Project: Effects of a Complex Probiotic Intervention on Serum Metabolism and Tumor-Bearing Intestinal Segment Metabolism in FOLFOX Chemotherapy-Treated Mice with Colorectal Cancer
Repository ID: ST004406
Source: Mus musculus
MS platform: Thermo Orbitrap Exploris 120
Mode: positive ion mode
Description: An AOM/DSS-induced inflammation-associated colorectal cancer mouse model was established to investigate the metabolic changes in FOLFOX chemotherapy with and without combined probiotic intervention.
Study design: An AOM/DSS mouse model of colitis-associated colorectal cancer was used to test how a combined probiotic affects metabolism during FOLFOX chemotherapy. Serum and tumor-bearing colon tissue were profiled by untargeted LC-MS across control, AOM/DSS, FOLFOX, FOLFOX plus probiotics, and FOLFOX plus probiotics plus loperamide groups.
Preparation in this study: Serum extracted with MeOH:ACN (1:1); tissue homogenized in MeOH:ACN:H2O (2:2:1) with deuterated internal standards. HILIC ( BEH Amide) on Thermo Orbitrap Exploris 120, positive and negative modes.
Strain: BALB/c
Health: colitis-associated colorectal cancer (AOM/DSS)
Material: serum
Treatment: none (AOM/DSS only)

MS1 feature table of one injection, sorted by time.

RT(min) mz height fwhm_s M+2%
1.15 362.974 1.9e5 15 -
1.15 343.263 1.8e5 7 -
1.15 291.999 1.7e5 19 -
1.15 364.084 1.4e5 9 -
1.15 205.075 1.4e5 9 -
1.15 282.279 1.3e5 9 -
1.15 169.061 1.3e5 30 -
1.15 313.078 1.3e5 10 -
1.15 357.279 1.2e5 3 -
1.15 333.206 1.2e5 5 -
1.15 556.441 1.1e5 27 -
1.15 241.086 1.0e5 6 -
1.15 410.326 1.0e5 3 -
1.17 356.982 2.6e5 10 -
1.17 156.984 1.9e5 9 -
1.17 197.973 1.6e5 13 -
1.17 288.005 1.5e5 20 -
1.17 346.999 1.4e5 20 -
1.17 747.089 1.2e5 11 -
1.17 115.957 1.0e5 5 -
1.17 738.086 8.6e4 3 -
1.18 79.674 7.5e5 3 -
1.18 743.095 5.2e5 13 -
1.18 739.987 3.0e5 17 -
1.18 341.008 2.4e5 20 -
1.18 561.526 1.6e5 11 -
1.18 728.004 1.6e5 11 -
1.18 882.544 1.4e5 13 -
1.18 259.092 1.0e5 3 -
1.19 733.996 1.3e6 15 -
1.19 741.098 6.4e5 12 -
1.19 739.101 5.2e5 13 -
1.19 724.528 2.4e5 13 -
1.19 584.473 2.2e5 42 -
1.19 563.523 1.9e5 10 -
1.19 183.996 1.6e5 18 -
1.19 173.085 1.6e5 46 -
1.19 178.040 1.5e5 11 -
1.19 781.624 1.2e5 7 -
1.20 499.056 2.3e6 23 83
1.20 735.993 1.0e6 18 -
1.20 389.056 9.5e5 21 -
1.20 358.979 4.8e5 13 -
1.20 418.553 4.5e5 19 -
1.20 875.571 2.9e5 16 58
1.20 570.458 2.6e5 43 -
1.20 449.048 2.2e5 17 -
1.20 612.182 1.9e5 57 -
1.20 196.067 1.7e5 15 -
1.20 366.548 1.6e5 26 -
1.20 884.537 1.6e5 14 -
1.20 723.531 1.5e5 16 -
1.20 721.535 1.4e5 9 -
1.20 180.037 1.4e5 17 -
1.20 367.547 1.4e5 8 -
1.21 448.050 2.9e6 21 -
1.21 391.053 2.2e6 22 -
1.21 393.050 2.0e6 21 -
1.21 497.059 1.9e6 20 -
1.21 289.041 1.3e6 20 -
1.21 871.077 1.2e6 17 -
1.21 450.047 1.1e6 21 -
1.21 605.062 1.1e6 18 87
1.21 78.786 8.5e5 18 -
1.21 603.065 6.0e5 17 -
1.21 979.081 5.3e5 21 -
1.21 815.078 4.8e5 19 -
1.21 211.071 3.9e5 5 -
1.21 360.976 3.9e5 13 -
1.21 97.028 3.5e5 5 -
1.21 549.064 3.4e5 14 -
1.21 79.896 3.3e5 20 -
1.21 1110.592 2.9e5 15 -
1.21 452.045 2.6e5 15 -
1.21 879.066 2.6e5 15 -
1.21 713.567 2.5e5 19 -
1.21 827.060 2.3e5 14 -
1.21 711.569 2.3e5 9 -
1.21 399.162 2.1e5 4 -
1.21 269.074 2.0e5 5 -
1.21 199.970 2.0e5 11 -
1.21 368.078 1.9e5 11 -
1.21 194.070 1.7e5 11 -
1.21 364.551 1.6e5 13 -
1.21 105.090 1.6e5 15 -
1.21 181.060 1.5e5 4 -
1.21 954.576 1.4e5 5 -
1.21 506.324 1.3e5 13 -
1.21 80.118 1.1e5 11 -
1.22 553.058 2.5e6 15 -
1.22 552.060 2.5e6 17 -
1.22 721.055 2.3e6 18 -
1.22 874.073 2.3e6 18 62
1.22 554.057 2.1e6 18 -
1.22 1188.099 1.6e6 19 -
1.22 442.059 1.4e6 20 -
1.22 555.055 1.2e6 15 -
1.22 660.063 1.2e6 23 -
1.22 395.047 1.1e6 21 -
1.22 556.054 8.6e5 15 24
1.22 980.080 8.1e5 19 79
1.22 656.069 6.9e5 20 -
1.22 495.062 6.9e5 17 -
1.22 737.990 6.5e5 15 -
1.22 1112.588 5.8e5 15 -
1.22 447.051 5.7e5 13 -
1.22 229.082 5.5e5 6 -
1.22 230.046 5.2e5 18 -
1.22 1111.590 4.8e5 17 -
1.22 343.005 4.3e5 20 -
1.22 1034.081 4.0e5 15 -
1.22 337.050 3.8e5 13 -
1.22 234.040 3.5e5 18 -
1.22 472.555 3.3e5 7 -
1.22 420.550 3.2e5 16 -
1.22 183.034 3.1e5 11 -
1.22 712.569 2.9e5 14 -
1.22 505.047 2.8e5 21 -
1.22 611.053 2.8e5 15 -
1.22 365.550 2.5e5 5 -
1.22 715.146 2.4e5 17 -
1.22 910.073 1.9e5 27 -
1.22 551.561 1.9e5 9 -
1.22 981.575 1.8e5 15 -
1.22 554.557 1.8e5 13 -
1.22 78.564 1.8e5 17 -
1.22 1114.085 1.7e5 15 -
1.22 343.041 1.7e5 11 -
1.22 714.997 1.7e5 5 -
1.22 394.048 1.6e5 22 -
1.22 722.533 1.5e5 9 -
1.22 132.455 1.5e5 21 -
1.22 207.071 1.5e5 9 -
1.22 976.085 1.4e5 6 -
1.22 1070.415 1.4e5 18 -
1.22 310.550 1.4e5 17 -
1.22 910.740 1.3e5 23 -
1.22 512.415 1.0e5 31 -
1.22 288.041 9.8e4 11 -
1.23 79.230 1.9e6 20 -
1.23 872.076 1.9e6 18 -
1.23 873.074 1.9e6 19 -
1.23 79.008 1.6e6 19 -
1.23 79.452 1.6e6 19 -
1.23 551.061 1.6e6 19 -
1.23 550.062 9.9e5 19 -
1.23 823.067 9.8e5 20 -
1.23 662.060 8.3e5 21 -
1.23 609.056 7.7e5 15 -
1.23 445.054 7.5e5 14 -
1.23 232.043 7.2e5 19 -
1.23 1113.587 6.5e5 20 -
1.23 1035.080 5.4e5 20 -
1.23 419.552 5.1e5 13 -
1.23 1186.103 4.8e5 19 -
1.23 1031.085 3.1e5 15 -
1.23 714.566 3.0e5 8 -
1.23 312.547 2.7e5 15 -
1.23 416.556 2.4e5 11 -
1.23 985.070 2.4e5 9 -
1.23 552.560 2.2e5 13 -
1.23 421.549 2.1e5 12 -
1.23 471.556 2.1e5 13 -
1.23 443.057 2.1e5 14 -
1.23 715.127 2.0e5 11 -
1.23 392.051 2.0e5 11 -
1.23 548.065 1.9e5 11 -
1.23 346.038 1.8e5 23 -
1.23 132.677 1.8e5 19 -
1.23 286.044 1.5e5 23 -
1.23 926.078 1.5e5 17 -
1.23 820.404 1.4e5 28 -
1.23 980.578 1.3e5 11 -
1.23 284.047 1.1e5 13 -
1.23 133.121 1.1e5 15 -
1.23 1195.583 1.0e5 15 -
1.23 132.233 9.7e4 16 -
1.24 181.037 2.4e6 15 -
1.24 819.073 1.6e6 18 -
1.24 115.063 1.4e6 6 -
1.24 344.041 1.3e6 17 -
1.24 658.066 1.2e6 21 -
1.24 79.674 8.4e5 17 -
1.24 1114.585 7.4e5 19 59
1.24 339.047 7.2e5 16 -
1.24 825.064 5.1e5 19 -
1.24 268.104 4.8e5 5 -
1.24 978.083 4.4e5 25 -
1.24 341.044 4.4e5 17 -
1.24 977.085 2.4e5 13 -
1.24 927.075 2.4e5 16 -
1.24 88.064 2.4e5 13 -
1.24 291.038 2.1e5 19 -
1.24 562.524 1.8e5 13 -
1.24 141.067 1.8e5 15 -
1.24 716.555 1.6e5 9 -
1.24 724.013 1.6e5 21 -
1.24 883.540 1.4e5 12 -
1.24 813.082 1.3e5 14 -
1.24 1039.074 1.3e5 19 -
